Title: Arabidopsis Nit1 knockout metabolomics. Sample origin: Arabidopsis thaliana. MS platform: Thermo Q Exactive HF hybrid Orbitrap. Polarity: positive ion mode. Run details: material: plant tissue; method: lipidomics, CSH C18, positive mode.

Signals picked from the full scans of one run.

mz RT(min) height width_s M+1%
630.5984 11.61 6.6e5 3 53
367.2679 11.62 1.1e6 101 -
745.6279 11.63 1.2e6 3 45
1016.9177 11.64 4.0e6 4 75
386.3782 11.64 2.2e6 4 -
301.2893 11.64 7.0e5 6 -
257.2266 11.66 3.7e6 5 -
181.1710 11.66 3.6e6 5 -
203.1797 11.66 3.1e6 4 -
287.2737 11.66 2.4e6 4 12
259.2425 11.66 2.3e6 5 24
189.1640 11.66 2.3e6 5 -
181.1762 11.66 2.2e6 5 -
181.4218 11.66 2.0e6 5 -
233.2268 11.66 1.9e6 5 -
217.1953 11.66 1.7e6 5 -
247.2424 11.66 1.5e6 4 -
378.1795 11.66 1.4e6 4 -
313.2893 11.66 1.3e6 5 -
181.4269 11.66 1.2e6 5 -
271.2423 11.66 8.7e5 5 -
131.0857 11.66 6.2e5 4 -
314.2926 11.66 5.8e5 3 -
175.1484 11.66 5.0e6 4 11
147.1170 11.66 4.7e6 5 17
135.1170 11.66 3.9e6 5 8
219.2111 11.66 2.6e6 4 -
149.1327 11.66 2.2e6 4 -
229.1955 11.66 1.8e6 5 -
201.1641 11.66 1.1e6 3 -
163.1483 11.66 1.1e6 4 -
193.1955 11.66 8.4e5 3 -
304.2076 11.66 8.2e5 2 -
241.1954 11.66 6.8e5 4 -
179.1797 11.66 6.7e5 5 -
447.3476 11.66 6.3e5 5 -
371.3139 11.67 1.4e6 3 -
159.1171 11.67 6.9e5 2 -
367.3370 11.67 5.9e5 6 -
938.8704 11.68 9.5e5 5 66
304.2136 11.68 9.2e5 4 -
258.2301 11.68 8.7e5 3 -
299.2738 11.68 7.3e5 5 -
261.2581 11.68 6.0e5 5 -
187.1484 11.68 5.3e5 4 -
372.3613 11.68 3.6e6 5 -
707.6721 11.68 2.1e6 5 52
205.1955 11.68 1.7e6 5 -
215.1797 11.68 1.7e6 4 -
285.2579 11.68 1.6e6 4 -
133.1014 11.68 1.4e6 5 -
367.4065 11.68 1.4e6 3 -
1079.0258 11.68 1.4e6 5 -
273.2579 11.68 1.4e6 5 -
725.6257 11.68 1.3e6 5 -
360.8296 11.68 1.3e6 4 -
245.2268 11.68 1.1e6 4 -
145.1014 11.68 8.3e5 3 -
732.6626 11.68 8.2e5 5 -
370.3199 11.68 7.9e5 4 -
737.6963 11.68 6.5e5 2 -
387.3825 11.68 6.1e5 4 -
738.7020 11.68 5.6e5 4 -
181.6729 11.68 5.0e5 4 -
751.7088 11.70 6.9e5 3 -
752.7241 11.70 5.4e5 3 -
836.8235 11.72 2.3e6 3 62
812.5813 11.72 1.4e6 3 44
912.8546 11.73 1.6e6 3 58
613.5720 11.73 1.0e6 3 58
406.7940 11.73 5.8e5 3 50
413.8018 11.73 5.6e5 2 64
931.8259 11.74 1.7e6 2 62
957.8413 11.74 7.0e5 3 71
891.7945 11.74 7.0e5 3 76
226.9516 11.74 5.3e5 14 -
144.1749 11.75 7.7e5 14 -
698.6613 11.77 4.7e6 4 53
244.7210 11.77 1.7e6 3 19
244.9717 11.77 1.2e6 3 -
999.8307 11.77 1.1e6 5 82
244.7290 11.77 9.9e5 3 -
244.9798 11.77 6.9e5 3 -
477.4466 11.77 6.7e5 4 34
1041.8152 11.77 6.0e5 3 61
341.3211 11.77 5.3e5 4 -
1005.9147 11.78 1.6e6 5 85
1048.9836 11.78 7.8e5 3 61
214.0743 11.78 6.6e5 7 -
392.7785 11.78 1.5e6 5 48
784.5498 11.80 2.1e6 4 51
619.6188 11.80 2.3e6 3 47
545.5091 11.80 1.8e6 3 45
874.8392 11.80 1.6e6 3 55
1004.9177 11.80 5.4e5 3 -
919.8256 11.81 1.9e6 3 66
413.2669 11.82 2.0e6 10 -
216.9231 11.83 5.5e5 14 -
214.0804 11.83 1.7e6 8 -
966.9017 11.84 2.9e6 4 88
